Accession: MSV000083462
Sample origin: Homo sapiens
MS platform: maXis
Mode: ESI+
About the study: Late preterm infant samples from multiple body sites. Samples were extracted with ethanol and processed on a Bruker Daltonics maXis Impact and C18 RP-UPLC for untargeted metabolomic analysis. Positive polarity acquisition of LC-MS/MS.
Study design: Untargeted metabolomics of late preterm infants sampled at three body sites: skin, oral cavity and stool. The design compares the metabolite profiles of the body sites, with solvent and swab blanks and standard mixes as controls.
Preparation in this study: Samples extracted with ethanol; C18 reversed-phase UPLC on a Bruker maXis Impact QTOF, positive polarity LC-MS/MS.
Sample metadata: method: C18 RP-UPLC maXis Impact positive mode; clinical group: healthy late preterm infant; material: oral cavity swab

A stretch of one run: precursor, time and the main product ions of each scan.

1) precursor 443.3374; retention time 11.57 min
| 135.971 | 3 |
| 152.977 | 3 |
| 179.069 | 12 |
| 259.035 | 9 |
| 277.047 | 4 |
| 315.098 | 9 |
| 333.110 | 7 |
| 343.169 | 5 |
| 389.168 | 10 |
| 390.181 | 3 |
| 441.323 | 6 |
| 443.335 | 100 |

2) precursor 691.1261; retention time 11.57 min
| 174.071 | 5 |
| 232.118 | 4 |
| 249.066 | 5 |
| 563.375 | 4 |
| 621.415 | 4 |
| 679.467 | 4 |
| 686.802 | 5 |
| 687.138 | 16 |
| 687.476 | 100 |
| 687.812 | 73 |
| 688.146 | 37 |
| 688.475 | 8 |

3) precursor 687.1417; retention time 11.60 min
| 117.092 | 4 |
| 175.133 | 5 |
| 380.245 | 6 |
| 389.251 | 7 |
| 409.268 | 7 |
| 438.293 | 7 |
| 447.295 | 9 |
| 467.312 | 7 |
| 496.332 | 6 |
| 505.331 | 7 |
| 563.381 | 5 |
| 621.418 | 7 |
| 679.464 | 9 |
| 687.141 | 100 |

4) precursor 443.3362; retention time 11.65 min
| 177.029 | 5 |
| 179.068 | 10 |
| 259.035 | 7 |
| 277.048 | 4 |
| 315.096 | 10 |
| 333.109 | 6 |
| 352.680 | 5 |
| 389.169 | 19 |
| 441.328 | 3 |
| 443.336 | 100 |

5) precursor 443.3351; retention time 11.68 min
| 117.961 | 2 |
| 159.024 | 3 |
| 179.070 | 11 |
| 259.035 | 6 |
| 315.092 | 7 |
| 333.107 | 6 |
| 389.172 | 9 |
| 390.174 | 3 |
| 443.336 | 100 |

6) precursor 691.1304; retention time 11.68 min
| 99.079 | 6 |
| 203.094 | 5 |
| 307.112 | 6 |
| 447.294 | 6 |
| 563.377 | 6 |
| 655.352 | 5 |
| 679.466 | 7 |
| 686.809 | 6 |
| 687.140 | 18 |
| 687.474 | 100 |
| 687.811 | 97 |
| 688.144 | 45 |
| 688.480 | 13 |
| 688.822 | 7 |

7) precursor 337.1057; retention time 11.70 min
| 117.959 | 3 |
| 133.974 | 3 |
| 335.185 | 15 |
| 337.105 | 100 |

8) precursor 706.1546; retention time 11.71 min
| 175.133 | 4 |
| 186.124 | 5 |
| 313.196 | 5 |
| 365.137 | 100 |
| 366.140 | 19 |
| 380.249 | 8 |
| 409.265 | 7 |
| 438.294 | 5 |
| 438.789 | 5 |
| 447.288 | 6 |
| 496.330 | 5 |
| 621.419 | 4 |
| 679.458 | 9 |
| 706.153 | 58 |

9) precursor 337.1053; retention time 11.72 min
| 115.965 | 8 |
| 335.182 | 18 |
| 337.107 | 100 |

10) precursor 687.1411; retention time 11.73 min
| 117.091 | 6 |
| 215.149 | 4 |
| 380.249 | 5 |
| 409.269 | 9 |
| 409.769 | 6 |
| 438.289 | 7 |
| 447.295 | 9 |
| 467.307 | 6 |
| 496.331 | 5 |
| 554.373 | 5 |
| 563.382 | 5 |
| 621.421 | 8 |
| 679.468 | 7 |
| 687.140 | 100 |

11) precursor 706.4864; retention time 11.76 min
| 87.044 | 5 |
| 175.133 | 5 |
| 365.137 | 63 |
| 366.139 | 11 |
| 409.268 | 8 |
| 438.290 | 8 |
| 447.289 | 10 |
| 467.306 | 5 |
| 496.329 | 6 |
| 505.342 | 8 |
| 525.347 | 6 |
| 621.427 | 5 |
| 679.463 | 6 |
| 706.489 | 100 |

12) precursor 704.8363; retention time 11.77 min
| 117.091 | 9 |
| 175.131 | 10 |
| 351.225 | 9 |
| 365.136 | 100 |
| 366.140 | 14 |
| 380.244 | 16 |
| 409.273 | 11 |
| 438.291 | 10 |
| 447.292 | 11 |
| 467.311 | 16 |
| 496.334 | 10 |
| 505.336 | 11 |
| 563.380 | 10 |
| 679.469 | 11 |

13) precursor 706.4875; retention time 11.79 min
| 365.136 | 48 |
| 366.141 | 9 |
| 380.247 | 7 |
| 409.269 | 9 |
| 438.292 | 12 |
| 438.793 | 6 |
| 447.295 | 6 |
| 467.314 | 6 |
| 496.335 | 6 |
| 505.333 | 8 |
| 563.383 | 5 |
| 621.423 | 5 |
| 679.468 | 6 |
| 706.487 | 100 |

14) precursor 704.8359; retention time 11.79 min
| 117.091 | 12 |
| 365.136 | 100 |
| 380.243 | 15 |
| 389.253 | 13 |
| 438.294 | 11 |
| 438.789 | 11 |
| 447.294 | 13 |
| 467.308 | 11 |
| 496.334 | 12 |
| 505.336 | 13 |
| 525.352 | 13 |
| 563.380 | 12 |
| 621.422 | 15 |
| 679.464 | 17 |

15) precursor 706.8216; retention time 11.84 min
| 365.137 | 42 |
| 366.138 | 8 |
| 380.250 | 6 |
| 389.252 | 10 |
| 409.272 | 10 |
| 438.291 | 14 |
| 447.293 | 10 |
| 467.312 | 14 |
| 505.342 | 8 |
| 525.354 | 8 |
| 563.380 | 8 |
| 621.418 | 8 |
| 679.461 | 9 |
| 706.822 | 100 |

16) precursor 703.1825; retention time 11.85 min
| 117.090 | 46 |
| 175.134 | 55 |
| 365.138 | 100 |
| 380.249 | 52 |
| 389.253 | 61 |
| 409.270 | 52 |
| 438.292 | 59 |
| 447.293 | 63 |
| 496.331 | 67 |
| 496.837 | 42 |
| 505.334 | 82 |
| 525.354 | 45 |
| 621.418 | 50 |
| 679.466 | 85 |

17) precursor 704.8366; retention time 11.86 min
| 117.092 | 34 |
| 175.133 | 26 |
| 186.125 | 26 |
| 365.137 | 100 |
| 389.253 | 34 |
| 409.266 | 30 |
| 438.289 | 29 |
| 447.294 | 39 |
| 467.312 | 33 |
| 496.331 | 25 |
| 505.336 | 32 |
| 563.376 | 32 |
| 621.422 | 28 |
| 679.463 | 27 |

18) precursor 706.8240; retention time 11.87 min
| 365.137 | 39 |
| 366.139 | 7 |
| 380.248 | 7 |
| 389.253 | 11 |
| 409.267 | 12 |
| 409.771 | 8 |
| 438.292 | 15 |
| 447.294 | 12 |
| 467.315 | 13 |
| 496.332 | 11 |
| 563.381 | 9 |
| 621.423 | 9 |
| 679.462 | 11 |
| 706.823 | 100 |

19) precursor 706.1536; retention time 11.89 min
| 365.138 | 26 |
| 380.248 | 8 |
| 389.252 | 7 |
| 409.269 | 9 |
| 438.289 | 9 |
| 447.295 | 10 |
| 467.309 | 7 |
| 496.332 | 8 |
| 505.338 | 9 |
| 525.353 | 6 |
| 563.378 | 6 |
| 621.419 | 8 |
| 679.460 | 8 |
| 706.154 | 100 |

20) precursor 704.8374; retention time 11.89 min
| 117.092 | 30 |
| 365.137 | 100 |
| 380.250 | 27 |
| 389.251 | 39 |
| 409.270 | 37 |
| 438.289 | 44 |
| 447.294 | 49 |
| 467.310 | 43 |
| 496.332 | 29 |
| 505.336 | 37 |
| 525.353 | 27 |
| 563.376 | 37 |
| 621.421 | 30 |
| 679.463 | 39 |

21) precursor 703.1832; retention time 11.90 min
| 117.091 | 52 |
| 186.124 | 49 |
| 365.136 | 100 |
| 380.246 | 48 |
| 389.252 | 74 |
| 409.266 | 72 |
| 438.289 | 83 |
| 447.296 | 81 |
| 467.314 | 93 |
| 496.333 | 65 |
| 505.335 | 60 |
| 525.355 | 54 |
| 621.421 | 60 |
| 679.462 | 70 |

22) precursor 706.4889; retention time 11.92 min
| 117.092 | 4 |
| 365.136 | 20 |
| 380.250 | 5 |
| 389.251 | 4 |
| 409.269 | 6 |
| 438.290 | 8 |
| 447.294 | 7 |
| 467.311 | 6 |
| 496.328 | 6 |
| 505.337 | 6 |
| 563.377 | 5 |
| 621.419 | 4 |
| 679.454 | 5 |
| 706.489 | 100 |

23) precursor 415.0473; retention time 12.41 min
| 105.034 | 23 |
| 149.060 | 100 |
| 150.062 | 8 |
| 150.985 | 12 |
| 177.000 | 5 |
| 195.010 | 7 |
| 212.985 | 6 |
| 239.002 | 18 |
| 265.014 | 5 |
| 283.026 | 24 |

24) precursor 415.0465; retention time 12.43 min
| 105.034 | 37 |
| 149.060 | 100 |
| 150.062 | 10 |
| 150.984 | 14 |
| 168.996 | 6 |
| 195.009 | 9 |
| 212.984 | 14 |
| 230.992 | 7 |
| 239.001 | 20 |
| 265.015 | 4 |
| 283.026 | 19 |
